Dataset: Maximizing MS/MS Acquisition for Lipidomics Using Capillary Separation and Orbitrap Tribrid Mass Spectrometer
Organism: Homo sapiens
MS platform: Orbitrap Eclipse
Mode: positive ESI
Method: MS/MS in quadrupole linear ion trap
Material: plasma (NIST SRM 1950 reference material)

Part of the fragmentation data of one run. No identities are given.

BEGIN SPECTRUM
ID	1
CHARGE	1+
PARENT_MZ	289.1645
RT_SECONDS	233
99.0770 100
56.9010 28
233.0761 27
91.0411 25
229.0880 22
270.9980 22
162.9730 19
147.1450 15
97.0890 14
151.0441 14
83.0721 13
169.1221 12
121.0000 12
191.1221 12
END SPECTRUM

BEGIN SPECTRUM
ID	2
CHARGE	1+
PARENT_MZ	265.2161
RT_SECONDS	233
149.1890 100
56.9950 96
95.0940 82
247.2020 81
177.0930 71
69.0141 64
80.9831 59
224.0261 57
109.0580 54
99.0511 52
135.1450 51
191.0870 50
160.9700 48
205.0380 48
END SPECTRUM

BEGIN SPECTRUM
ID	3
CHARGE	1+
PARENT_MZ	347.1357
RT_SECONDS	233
108.0760 100
56.9150 71
329.1811 69
109.1410 64
224.1630 53
223.8620 51
199.0591 34
205.8791 33
301.1930 31
165.0840 29
222.8500 26
121.1130 25
206.9741 24
254.1310 22
END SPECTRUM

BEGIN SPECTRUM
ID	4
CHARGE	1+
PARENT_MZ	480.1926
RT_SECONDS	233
227.0070 100
223.2131 86
299.1381 72
240.9250 67
224.9520 53
372.9530 46
297.0881 43
370.9800 41
227.9131 40
285.0040 39
303.0430 35
301.1230 35
238.9821 34
148.9180 28
END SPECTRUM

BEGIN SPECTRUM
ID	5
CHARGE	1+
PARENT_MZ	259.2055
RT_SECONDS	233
214.9990 100
158.9241 91
212.9880 68
156.9730 58
129.0450 46
57.0000 36
55.0381 36
241.0241 34
175.0881 34
149.0580 33
99.1010 32
121.0820 32
166.9950 31
71.0700 30
END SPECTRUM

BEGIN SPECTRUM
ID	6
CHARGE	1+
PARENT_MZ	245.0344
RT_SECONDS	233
222.0741 100
163.0761 91
203.9990 76
99.0220 58
144.9060 52
160.9650 52
217.0270 48
83.1030 40
54.9490 35
84.0440 26
55.9450 19
218.9441 18
189.0700 17
113.9760 16
END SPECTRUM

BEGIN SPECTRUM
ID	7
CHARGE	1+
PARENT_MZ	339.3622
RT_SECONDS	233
57.0210 100
85.0510 62
100.9501 44
121.0230 40
83.0650 34
123.0131 34
185.0151 32
251.1471 30
97.0570 29
111.1261 25
69.0410 20
181.0461 19
209.0121 15
92.8930 15
END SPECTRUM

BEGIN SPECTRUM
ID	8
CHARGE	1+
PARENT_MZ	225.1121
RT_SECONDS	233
54.8910 100
225.1131 99
80.9911 40
105.0591 34
78.9871 12
69.0251 6
147.0150 4
END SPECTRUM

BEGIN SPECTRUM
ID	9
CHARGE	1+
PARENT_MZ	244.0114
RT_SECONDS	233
83.0540 100
54.9701 84
159.9610 29
72.9230 21
216.0630 18
84.9640 12
112.0260 11
226.0110 10
131.9980 9
158.0130 7
233.9880 6
188.0490 6
129.9421 5
170.1030 5
END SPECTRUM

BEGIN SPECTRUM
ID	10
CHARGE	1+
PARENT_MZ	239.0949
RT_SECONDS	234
221.9290 100
91.0640 92
124.0481 57
158.0631 50
69.0290 36
105.0130 35
82.9840 31
98.9180 29
123.0950 28
216.9920 28
125.8560 26
58.0211 26
121.1310 26
56.9021 25
END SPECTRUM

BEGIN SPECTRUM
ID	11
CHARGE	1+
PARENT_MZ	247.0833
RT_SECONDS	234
224.0320 100
54.9830 51
107.0690 51
228.9940 46
100.0940 40
177.0880 38
68.9950 37
131.1010 33
56.9750 31
149.0331 28
187.0350 28
173.1200 27
162.0011 26
81.0141 24
END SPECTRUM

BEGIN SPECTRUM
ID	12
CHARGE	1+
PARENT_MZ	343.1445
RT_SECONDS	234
163.1190 100
91.0620 73
73.0030 67
104.9230 60
326.9670 40
220.1020 37
202.0330 22
240.1431 22
56.9750 17
101.0300 16
325.1240 16
98.9621 14
125.0491 14
93.0970 12
END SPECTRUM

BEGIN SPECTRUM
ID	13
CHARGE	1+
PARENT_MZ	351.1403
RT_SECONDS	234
101.0560 100
228.0670 68
58.8951 25
332.9940 15
121.0541 13
81.0640 12
151.0581 10
102.1091 9
108.9910 8
231.0900 8
172.1770 6
148.0290 6
279.1720 6
218.0670 6
END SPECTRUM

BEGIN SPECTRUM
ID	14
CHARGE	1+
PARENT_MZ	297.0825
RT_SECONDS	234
228.0220 100
225.9310 49
226.9861 47
99.0670 43
56.9150 41
80.9671 37
92.9530 34
282.0910 29
224.9990 29
91.0140 26
86.9811 26
284.0470 25
73.0940 23
128.9920 20
END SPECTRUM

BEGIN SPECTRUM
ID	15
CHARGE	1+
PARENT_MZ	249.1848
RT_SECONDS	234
232.1091 100
101.1240 73
90.9570 67
194.1351 57
58.9660 56
203.8880 44
71.1001 31
56.9280 27
87.0170 26
79.0980 26
165.9041 25
54.9990 24
205.8521 24
81.8870 23
END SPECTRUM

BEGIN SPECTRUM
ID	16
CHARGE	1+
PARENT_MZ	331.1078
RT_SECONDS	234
99.0240 100
108.0991 41
229.0170 22
271.0630 18
176.9581 7
91.0661 6
174.9790 6
123.0960 6
313.0310 5
268.1250 5
92.0220 4
81.0170 4
END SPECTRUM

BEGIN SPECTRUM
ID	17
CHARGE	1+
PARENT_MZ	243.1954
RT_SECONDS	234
102.0650 100
202.0320 56
123.0960 54
81.0820 52
113.0320 48
57.0880 40
225.0970 24
61.9600 20
82.9790 19
159.0771 18
68.9870 16
173.1041 15
197.2080 14
109.0430 14
END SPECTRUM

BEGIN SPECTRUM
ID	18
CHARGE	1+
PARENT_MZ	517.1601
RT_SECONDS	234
225.1070 100
221.0601 90
239.0821 75
91.0420 27
238.7660 24
354.9921 19
295.1181 18
167.0060 15
226.9660 14
449.2930 14
298.9500 13
149.0690 12
470.9510 11
313.0191 10
END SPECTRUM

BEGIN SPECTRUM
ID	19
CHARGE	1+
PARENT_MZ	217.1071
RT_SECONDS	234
95.0270 100
140.9780 32
77.0841 19
105.0120 15
END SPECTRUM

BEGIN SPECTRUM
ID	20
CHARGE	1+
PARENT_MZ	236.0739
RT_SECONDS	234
122.0100 100
164.0130 79
59.0130 59
56.9711 52
182.1490 41
221.0961 40
142.9360 26
178.0701 23
86.9771 22
167.9760 20
210.0440 15
220.0340 13
138.0670 13
202.0750 11
END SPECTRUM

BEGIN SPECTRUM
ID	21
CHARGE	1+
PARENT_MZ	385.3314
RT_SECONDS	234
225.0680 100
239.1221 51
221.1001 40
299.1010 26
99.0881 20
166.9301 20
149.0141 19
227.0341 16
91.0161 15
295.0580 15
73.0930 14
281.0660 6
102.0010 5
END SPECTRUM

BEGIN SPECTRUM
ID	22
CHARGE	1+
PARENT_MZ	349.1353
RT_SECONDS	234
147.0190 100
228.9040 84
331.1230 31
229.2520 25
148.9301 23
231.0760 17
271.0591 13
108.9341 13
119.0380 13
84.9630 12
332.3180 10
125.1131 9
215.0120 8
187.1970 8
END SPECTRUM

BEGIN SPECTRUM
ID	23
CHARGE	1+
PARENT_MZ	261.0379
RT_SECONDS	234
159.8831 100
243.1730 78
159.0450 65
219.0731 55
215.9830 54
160.9780 46
215.1640 44
187.1450 42
133.0660 41
86.8881 40
149.1901 37
201.1961 37
57.0491 36
131.0230 35
END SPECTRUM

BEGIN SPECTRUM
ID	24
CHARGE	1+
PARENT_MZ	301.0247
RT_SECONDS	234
255.0300 100
241.9321 63
283.0391 62
242.2390 60
112.9980 50
98.9840 44
216.0410 32
211.0000 30
175.1350 27
215.1380 27
109.0410 24
71.0530 24
133.1280 23
57.0540 23
END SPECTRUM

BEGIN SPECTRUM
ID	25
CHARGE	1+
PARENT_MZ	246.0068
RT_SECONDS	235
115.1090 100
69.0070 54
161.9790 42
97.0240 16
54.9380 15
218.1231 15
110.9860 13
83.0520 11
164.0581 10
159.8780 10
72.9421 9
123.1090 9
109.0630 8
84.0821 8
END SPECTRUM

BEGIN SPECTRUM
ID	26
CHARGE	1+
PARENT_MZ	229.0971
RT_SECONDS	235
100.0800 100
108.0530 24
69.0070 19
114.0580 12
54.8950 9
115.1170 7
150.9801 5
142.0920 5
56.9310 4
END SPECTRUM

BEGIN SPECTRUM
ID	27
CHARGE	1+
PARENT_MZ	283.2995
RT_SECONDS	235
142.1671 100
88.0601 35
54.9341 11
END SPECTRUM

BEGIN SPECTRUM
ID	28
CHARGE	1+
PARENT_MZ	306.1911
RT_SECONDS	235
99.0360 100
163.8701 33
164.9931 20
88.0320 14
72.9320 14
113.0551 13
54.9600 8
288.1051 7
234.9961 7
85.0911 4
END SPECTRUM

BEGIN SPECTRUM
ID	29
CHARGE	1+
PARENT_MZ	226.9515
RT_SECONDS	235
54.9370 100
83.0370 60
72.9660 24
209.1490 10
121.1420 4
END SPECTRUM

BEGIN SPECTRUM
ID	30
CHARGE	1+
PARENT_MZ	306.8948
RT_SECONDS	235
121.0770 100
212.9980 56
90.9570 28
58.9180 15
288.9621 10
99.1060 9
133.1160 8
249.0231 8
173.1800 7
149.0870 7
150.9401 7
162.9471 6
218.9821 6
184.9710 6
END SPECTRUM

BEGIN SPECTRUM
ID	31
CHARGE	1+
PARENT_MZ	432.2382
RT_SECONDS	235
98.9080 100
71.0361 44
85.0490 44
148.9801 43
119.9870 31
210.9611 25
209.1171 18
135.0191 18
309.1920 13
146.9820 12
378.9950 11
57.0330 11
240.0471 10
415.2520 10
END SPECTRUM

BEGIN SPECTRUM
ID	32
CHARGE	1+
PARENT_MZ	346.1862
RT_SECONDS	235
346.1910 100
108.0311 94
99.0500 24
164.0100 13
86.9510 12
222.9580 11
257.0850 10
311.0490 9
109.0710 9
238.9360 9
247.1560 9
199.9670 9
199.0391 9
177.0190 9
END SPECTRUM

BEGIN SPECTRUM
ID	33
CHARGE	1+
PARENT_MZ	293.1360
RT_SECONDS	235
101.0080 100
148.9860 19
56.9590 12
59.0461 12
95.0821 11
123.1050 9
162.9951 9
275.1200 8
247.2130 8
109.0601 7
81.0090 7
55.0510 6
233.0690 5
158.8681 5
END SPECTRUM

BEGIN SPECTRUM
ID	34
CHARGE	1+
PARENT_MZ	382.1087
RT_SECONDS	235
241.0310 100
100.9610 59
59.0150 54
259.0930 48
163.9550 44
197.0390 40
114.9970 40
321.8770 31
212.0550 24
308.2321 22
340.2750 22
68.9460 22
335.2371 21
320.2750 17
END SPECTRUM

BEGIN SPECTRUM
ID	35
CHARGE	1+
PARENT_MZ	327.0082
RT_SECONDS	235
239.0791 100
221.1540 90
98.9480 69
225.1111 25
224.8070 21
73.0170 20
233.8870 15
90.9530 13
227.1271 12
170.1451 11
56.9610 11
234.2681 10
220.7800 10
153.1700 9
END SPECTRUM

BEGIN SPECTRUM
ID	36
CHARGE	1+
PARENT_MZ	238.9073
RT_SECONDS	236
221.1160 100
91.0171 44
104.9420 33
72.9630 29
89.1230 21
123.0820 19
109.0750 16
56.9280 14
193.0151 13
81.0550 12
163.1061 11
133.1190 10
119.0560 10
179.0470 9
END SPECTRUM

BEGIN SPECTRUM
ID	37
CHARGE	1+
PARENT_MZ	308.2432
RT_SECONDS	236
101.0091 100
58.9361 36
120.9890 28
73.0131 25
248.9380 24
122.0280 23
115.0311 18
129.0101 15
291.1760 15
151.0221 14
98.9731 14
97.0511 14
82.9111 13
290.2450 12
END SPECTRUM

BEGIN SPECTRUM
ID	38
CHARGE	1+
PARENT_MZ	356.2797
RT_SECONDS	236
72.9610 100
285.8680 97
90.9331 74
285.0900 51
286.2620 51
92.0521 29
73.9680 28
269.9911 28
249.1451 22
160.9460 22
56.9570 22
85.0770 14
303.3031 12
87.0010 12
END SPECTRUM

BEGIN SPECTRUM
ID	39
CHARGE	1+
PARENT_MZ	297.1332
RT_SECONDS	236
226.9691 100
225.1390 51
54.9091 37
91.0401 35
56.9321 25
73.0551 23
81.0710 21
226.0170 19
280.9700 18
229.1160 12
93.0630 11
69.0101 11
283.1690 11
96.9991 10
END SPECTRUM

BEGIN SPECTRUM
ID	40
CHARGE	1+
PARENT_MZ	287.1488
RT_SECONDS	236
269.1640 100
111.1480 94
161.8680 58
69.0931 39
56.9910 37
55.0050 34
81.0320 32
97.0571 31
160.9720 30
213.0461 29
167.1701 28
217.9741 27
215.1261 27
62.8970 26
END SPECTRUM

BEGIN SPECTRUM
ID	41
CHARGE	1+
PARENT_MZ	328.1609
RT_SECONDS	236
239.0710 100
221.1250 60
98.9341 32
224.9970 28
234.0920 9
154.1010 9
91.0050 8
153.0341 7
85.0420 6
90.0320 6
233.1611 5
310.0001 5
119.0690 4
72.9320 4
END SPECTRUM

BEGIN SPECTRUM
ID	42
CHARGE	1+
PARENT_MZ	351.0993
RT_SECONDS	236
101.0181 100
228.0720 56
291.1320 20
305.2450 16
236.9521 14
317.9410 13
332.9510 12
214.8240 12
293.1720 11
309.1720 10
214.1650 10
209.9020 9
277.0800 9
315.2841 9
END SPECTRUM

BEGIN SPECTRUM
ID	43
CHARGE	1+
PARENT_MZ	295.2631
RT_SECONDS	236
225.0070 100
90.9980 23
72.9341 20
226.9991 16
56.9670 7
221.0921 4
END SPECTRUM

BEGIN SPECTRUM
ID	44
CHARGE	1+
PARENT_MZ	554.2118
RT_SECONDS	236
223.1720 100
239.0780 58
241.0381 47
225.0060 47
355.2360 35
373.1281 31
371.1701 30
225.9540 28
297.1570 28
242.1830 27
303.1941 22
285.0800 19
296.0251 19
298.8780 19
END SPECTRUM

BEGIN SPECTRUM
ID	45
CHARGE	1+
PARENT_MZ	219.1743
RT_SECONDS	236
73.0441 100
91.0291 97
95.0311 18
143.0621 8
137.0250 6
104.9930 5
END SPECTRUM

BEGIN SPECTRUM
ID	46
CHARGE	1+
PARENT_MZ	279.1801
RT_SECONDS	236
267.0070 100
73.0090 62
91.0601 51
149.9540 40
264.9731 36
56.9131 25
123.0221 20
151.0871 19
68.9901 17
149.0080 17
221.1131 14
125.0851 13
109.1200 11
71.0680 11
END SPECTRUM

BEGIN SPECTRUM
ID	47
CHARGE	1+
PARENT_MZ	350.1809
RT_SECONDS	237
229.9551 100
99.0260 67
171.0430 63
148.0581 54
143.0050 31
272.1521 28
147.0241 26
84.9231 25
228.7470 25
290.0691 23
151.1240 21
148.8680 20
248.0630 16
201.9870 16
END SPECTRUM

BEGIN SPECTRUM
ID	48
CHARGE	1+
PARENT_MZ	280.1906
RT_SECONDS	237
149.0040 100
150.0220 95
59.0400 11
101.0660 9
87.0841 7
207.1681 6
58.0260 5
END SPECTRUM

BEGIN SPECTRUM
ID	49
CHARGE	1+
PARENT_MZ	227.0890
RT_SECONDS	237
54.9811 100
83.0501 48
72.9861 18
209.1190 6
END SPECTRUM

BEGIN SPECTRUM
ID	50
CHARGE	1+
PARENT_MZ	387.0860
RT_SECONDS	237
227.0491 100
224.9140 59
241.0240 38
300.9990 35
166.9501 27
299.0751 27
161.8480 26
239.1330 24
297.2180 22
222.9240 21
73.0220 21
225.9780 20
228.8960 19
245.8560 19
END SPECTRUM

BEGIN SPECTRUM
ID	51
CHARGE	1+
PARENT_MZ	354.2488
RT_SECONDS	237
86.9920 100
58.9800 71
103.1211 43
88.0071 35
56.9401 24
116.8850 19
337.3671 16
99.0670 15
100.8991 14
141.9330 14
229.0580 13
73.0331 13
224.9890 12
277.0431 11
END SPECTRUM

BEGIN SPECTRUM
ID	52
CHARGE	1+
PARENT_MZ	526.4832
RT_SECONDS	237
100.0281 100
340.2540 31
102.0230 30
516.5130 19
284.8700 18
223.9440 17
397.1890 16
406.8660 16
87.0670 16
350.2390 15
458.2010 15
385.2560 13
367.1660 13
316.7330 12
END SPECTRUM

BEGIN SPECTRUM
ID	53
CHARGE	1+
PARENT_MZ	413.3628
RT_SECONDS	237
301.1880 100
101.0910 66
70.9020 57
341.2030 44
111.0660 43
395.1770 43
322.9010 43
170.8591 36
55.0570 35
340.7820 34
85.0860 34
285.1140 33
113.9950 30
202.1151 29
END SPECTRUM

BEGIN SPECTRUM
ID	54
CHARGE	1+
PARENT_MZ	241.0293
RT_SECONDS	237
157.9131 100
86.0411 86
126.0191 71
216.0260 54
175.8880 43
159.9980 39
114.1040 26
213.9440 23
57.0010 21
88.0780 19
197.0271 17
224.0791 13
234.0710 13
200.0410 13
END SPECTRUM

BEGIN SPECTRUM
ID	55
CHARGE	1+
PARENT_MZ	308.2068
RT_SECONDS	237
101.0550 100
72.9740 26
90.9350 22
114.9810 22
56.9460 21
129.0130 21
98.9740 19
121.0510 16
291.2490 15
159.9861 15
68.9810 15
243.9790 14
132.9740 13
175.0520 13
END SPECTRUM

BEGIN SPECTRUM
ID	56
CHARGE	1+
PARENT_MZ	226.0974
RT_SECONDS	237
83.0281 100
72.9461 40
209.1290 20
122.9960 12
121.0201 9
84.8820 9
109.0881 9
57.0231 8
107.0250 6
69.0310 5
96.9930 5
81.0650 5
149.0480 4
END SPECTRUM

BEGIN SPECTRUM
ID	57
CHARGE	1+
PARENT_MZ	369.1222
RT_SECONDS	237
129.0791 100
286.0220 78
111.0331 72
73.0640 64
91.1040 52
356.0670 44
130.0441 35
146.9801 30
74.0830 25
285.1170 25
92.0590 21
57.0261 20
148.0321 18
302.1951 16
END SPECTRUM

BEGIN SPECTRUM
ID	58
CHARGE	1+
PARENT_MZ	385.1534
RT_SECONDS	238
129.0051 100
111.1441 59
147.1180 55
101.0690 20
241.1070 18
71.0830 17
91.0371 14
73.0030 13
226.9051 12
226.0780 12
355.1410 10
247.1970 10
168.0991 9
285.0340 8
END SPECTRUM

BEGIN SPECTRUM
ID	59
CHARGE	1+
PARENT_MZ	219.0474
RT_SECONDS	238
72.9761 100
91.0711 98
95.0281 22
142.9930 8
105.0950 6
161.0220 6
123.0530 5
56.9940 5
179.0950 4
END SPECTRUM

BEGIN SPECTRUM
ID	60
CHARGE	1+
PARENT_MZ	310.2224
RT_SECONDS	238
101.0380 100
58.9221 50
56.9090 17
60.0200 17
265.2950 11
131.0260 10
292.3300 7
95.1181 7
293.0890 5
121.1041 5
196.8480 5
191.1730 5
123.9390 4
96.9781 4
END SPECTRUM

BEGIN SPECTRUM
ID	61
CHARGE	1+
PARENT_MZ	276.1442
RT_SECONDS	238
99.0181 100
204.2421 31
171.0161 19
222.1731 16
187.0261 15
134.9181 12
108.9930 10
121.1450 10
208.8850 9
240.8890 9
133.0230 9
54.9130 8
94.8640 8
112.9680 8
END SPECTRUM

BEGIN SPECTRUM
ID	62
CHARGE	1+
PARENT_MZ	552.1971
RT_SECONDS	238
239.0190 100
221.0000 77
241.0090 68
223.0320 64
371.0750 63
300.9771 49
225.0150 45
297.0981 43
240.1080 37
227.0290 33
299.0340 29
167.0110 28
222.1100 22
148.9490 20
END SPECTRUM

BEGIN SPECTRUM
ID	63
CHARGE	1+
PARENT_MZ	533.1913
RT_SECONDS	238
239.2150 100
225.0661 73
240.0370 67
241.1050 44
301.0930 44
221.1170 43
221.9500 41
315.1420 40
148.8680 36
299.9891 34
299.0000 29
91.0841 28
227.0221 28
272.0830 21
END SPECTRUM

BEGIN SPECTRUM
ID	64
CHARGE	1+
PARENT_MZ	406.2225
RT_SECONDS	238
179.0591 100
241.1301 53
134.9980 50
226.7701 45
222.9730 36
85.1200 33
225.1371 33
223.9061 26
207.2050 25
73.0890 25
299.8860 25
169.2151 23
262.8311 23
358.0040 23
END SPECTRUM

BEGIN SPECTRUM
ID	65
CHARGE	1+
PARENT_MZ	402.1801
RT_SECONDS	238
98.9771 100
226.0150 71
296.0771 53
239.9861 50
225.0710 47
100.0180 45
222.0180 42
300.0100 29
167.0530 24
239.2801 23
295.0641 21
221.0211 21
238.9110 21
171.1320 20
END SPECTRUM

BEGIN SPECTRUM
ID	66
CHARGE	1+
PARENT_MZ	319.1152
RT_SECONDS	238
99.0721 100
113.1410 38
301.1271 25
121.0690 20
163.0170 18
123.1391 17
273.0340 17
231.0890 16
148.8470 13
308.9141 13
177.1421 13
119.0621 13
277.1430 11
159.1720 11
END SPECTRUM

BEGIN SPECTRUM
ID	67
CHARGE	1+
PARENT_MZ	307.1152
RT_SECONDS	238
120.9500 100
98.9520 56
90.8961 35
213.1620 29
100.1160 20
289.1220 17
56.9350 15
163.1900 13
133.0700 13
271.1570 11
247.0570 11
135.1340 10
122.9741 9
234.9751 9
END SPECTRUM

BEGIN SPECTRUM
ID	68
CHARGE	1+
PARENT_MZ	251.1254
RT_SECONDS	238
59.0061 100
149.0060 22
98.9320 17
56.9690 11
233.1740 10
95.0130 9
153.1090 7
120.0780 6
109.0440 4
81.0970 4
END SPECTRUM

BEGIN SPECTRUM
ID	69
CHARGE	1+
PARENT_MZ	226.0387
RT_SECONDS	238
83.0670 100
72.9311 42
84.9330 8
209.1540 8
123.0920 4
56.9860 4
END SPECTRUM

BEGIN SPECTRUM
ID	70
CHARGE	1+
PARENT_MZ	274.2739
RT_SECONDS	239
256.2461 100
202.0610 81
98.9140 34
228.1170 33
121.0490 26
88.0161 26
68.9831 25
109.1110 21
158.9061 20
111.0271 19
175.1430 18
197.0410 18
162.9681 16
179.1291 16
END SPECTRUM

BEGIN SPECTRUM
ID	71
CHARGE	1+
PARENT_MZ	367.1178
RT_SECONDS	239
101.0190 100
245.0190 53
243.9500 37
226.1121 23
227.0090 19
84.9580 14
215.9551 7
176.0060 6
86.0351 6
332.9260 4
281.0030 4
120.9721 4
320.9880 4
END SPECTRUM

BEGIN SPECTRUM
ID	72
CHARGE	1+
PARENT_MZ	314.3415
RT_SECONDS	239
225.0331 100
54.9401 82
91.0260 56
81.0640 45
92.0031 32
148.9431 21
149.9621 16
99.0991 13
78.9950 5
153.0741 4
END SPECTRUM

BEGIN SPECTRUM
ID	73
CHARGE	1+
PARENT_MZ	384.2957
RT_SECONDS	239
260.8891 100
243.0220 75
59.0470 64
117.0820 63
242.0771 50
125.9190 40
367.3070 39
337.6861 36
86.0801 33
293.1820 29
235.0320 28
174.9821 25
102.0091 24
303.1320 23
END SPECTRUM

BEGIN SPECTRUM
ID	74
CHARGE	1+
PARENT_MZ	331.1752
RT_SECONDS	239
148.9971 100
99.0280 54
113.0721 24
108.0620 14
169.0550 14
171.1260 13
105.0980 13
229.8311 13
109.0380 11
289.3010 11
191.1260 10
83.0731 9
71.0680 9
184.0161 9
END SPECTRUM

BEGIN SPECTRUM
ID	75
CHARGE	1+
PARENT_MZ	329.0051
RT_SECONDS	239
91.0471 100
99.0350 57
149.0211 45
240.8540 12
295.0220 12
249.1050 12
100.1191 12
174.8240 11
267.1530 11
188.0971 10
223.1761 9
181.0980 9
164.9710 8
206.9800 8
END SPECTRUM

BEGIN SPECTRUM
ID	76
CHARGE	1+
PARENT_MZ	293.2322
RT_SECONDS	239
101.0720 100
148.9671 17
123.0221 14
275.0981 11
56.9370 10
81.0170 9
61.9541 9
83.0620 8
189.1870 8
95.0411 7
202.0831 7
121.1460 6
137.1200 6
130.8261 6
END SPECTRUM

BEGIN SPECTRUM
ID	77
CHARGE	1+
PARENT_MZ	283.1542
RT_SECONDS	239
142.0760 100
88.0991 39
54.9101 10
END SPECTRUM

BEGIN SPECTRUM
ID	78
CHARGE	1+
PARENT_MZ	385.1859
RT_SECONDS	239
226.0290 100
225.0060 90
240.0750 60
239.0640 41
221.9730 39
219.0400 36
300.0550 32
91.0601 29
72.9880 27
244.8290 25
99.0020 23
149.0320 21
228.1440 21
221.0360 20
END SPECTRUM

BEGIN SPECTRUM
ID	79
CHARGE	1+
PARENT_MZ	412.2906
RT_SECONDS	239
86.9600 100
331.6741 92
56.9770 91
58.8950 77
99.9780 74
83.0900 54
339.7961 47
325.2630 45
271.1450 36
209.0240 34
268.1990 33
376.2600 32
231.1450 31
182.1290 30
END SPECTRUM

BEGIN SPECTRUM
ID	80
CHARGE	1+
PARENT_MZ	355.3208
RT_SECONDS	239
285.0140 100
73.0471 72
91.0880 50
268.8500 11
319.1561 5
337.2981 4
END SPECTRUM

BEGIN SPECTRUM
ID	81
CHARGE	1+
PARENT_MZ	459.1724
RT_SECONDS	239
226.0200 100
300.0641 96
225.1360 70
239.1260 69
149.0500 59
221.0400 56
239.9900 52
222.0101 46
166.9690 38
298.9240 36
72.9910 30
299.3190 26
296.3181 25
168.0430 23
END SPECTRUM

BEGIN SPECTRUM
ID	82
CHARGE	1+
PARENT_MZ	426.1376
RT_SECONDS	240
203.0820 100
139.0901 27
185.0500 23
71.0761 15
121.1281 12
56.9971 9
END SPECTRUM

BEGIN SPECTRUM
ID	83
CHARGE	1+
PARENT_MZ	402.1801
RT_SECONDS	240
298.1550 100
226.8860 68
71.0130 66
228.0121 51
239.9990 50
90.9821 45
149.0080 42
225.0461 41
240.9561 35
297.1301 34
226.0421 33
56.9590 27
386.9850 26
224.1300 25
END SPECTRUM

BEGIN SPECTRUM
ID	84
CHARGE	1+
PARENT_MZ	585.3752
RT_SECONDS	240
102.0621 100
284.2641 83
201.9630 74
385.1641 65
184.0260 35
567.4211 33
541.7100 32
466.2121 29
220.9661 29
360.1400 29
409.9180 28
505.2331 28
176.8510 26
496.3950 26
END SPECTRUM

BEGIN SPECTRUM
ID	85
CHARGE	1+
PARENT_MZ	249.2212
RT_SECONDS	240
193.1281 100
161.0990 76
118.1121 66
56.9340 41
231.1580 27
175.0941 22
59.0360 21
104.9241 18
115.0951 18
136.8791 17
146.9821 17
189.1270 16
86.0150 13
121.0580 11
END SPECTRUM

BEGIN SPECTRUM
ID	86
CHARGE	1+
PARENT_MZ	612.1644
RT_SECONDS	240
357.0440 100
355.0020 56
355.9660 39
239.1770 21
298.9980 17
285.8931 13
285.0360 10
287.0300 10
166.9950 9
220.9850 9
543.9270 9
301.1561 8
569.3360 8
416.3730 7
END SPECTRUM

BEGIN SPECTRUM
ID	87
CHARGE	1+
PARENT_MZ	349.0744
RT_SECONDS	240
147.1020 100
228.9831 22
149.0361 21
56.9010 20
119.0950 17
277.1411 13
100.0280 9
95.0400 9
313.3311 8
123.1371 7
330.9940 7
261.3141 7
107.0131 7
109.0761 6
END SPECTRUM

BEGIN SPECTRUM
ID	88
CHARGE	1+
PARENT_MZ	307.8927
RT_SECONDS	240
101.0070 100
120.9371 61
291.1970 51
59.0040 49
91.0140 44
248.9680 34
249.2910 31
71.0521 30
289.8441 27
115.0100 26
213.9390 26
144.1891 24
284.8450 22
132.9750 22
END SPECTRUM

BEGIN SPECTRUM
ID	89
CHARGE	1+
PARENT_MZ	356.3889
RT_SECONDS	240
285.9230 100
91.0471 77
72.9710 75
284.9380 40
249.2000 27
71.0820 27
57.0680 25
91.9670 21
155.1340 21
177.0611 20
97.0881 20
73.8821 17
270.0471 15
338.1510 14
END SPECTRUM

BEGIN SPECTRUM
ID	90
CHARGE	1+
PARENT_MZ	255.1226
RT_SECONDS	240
69.0141 100
56.9251 92
83.0000 71
98.9440 66
237.0580 60
114.1060 57
85.0750 47
95.0660 43
70.9840 42
97.0390 41
120.9980 40
195.0310 36
198.9781 36
111.0060 36
END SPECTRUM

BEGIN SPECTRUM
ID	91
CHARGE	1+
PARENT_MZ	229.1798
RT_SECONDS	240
100.0741 100
108.0260 27
69.0021 23
115.0810 12
114.1301 12
88.0570 11
55.0370 9
150.9960 6
56.9590 6
82.9781 5
109.1011 5
95.0581 4
END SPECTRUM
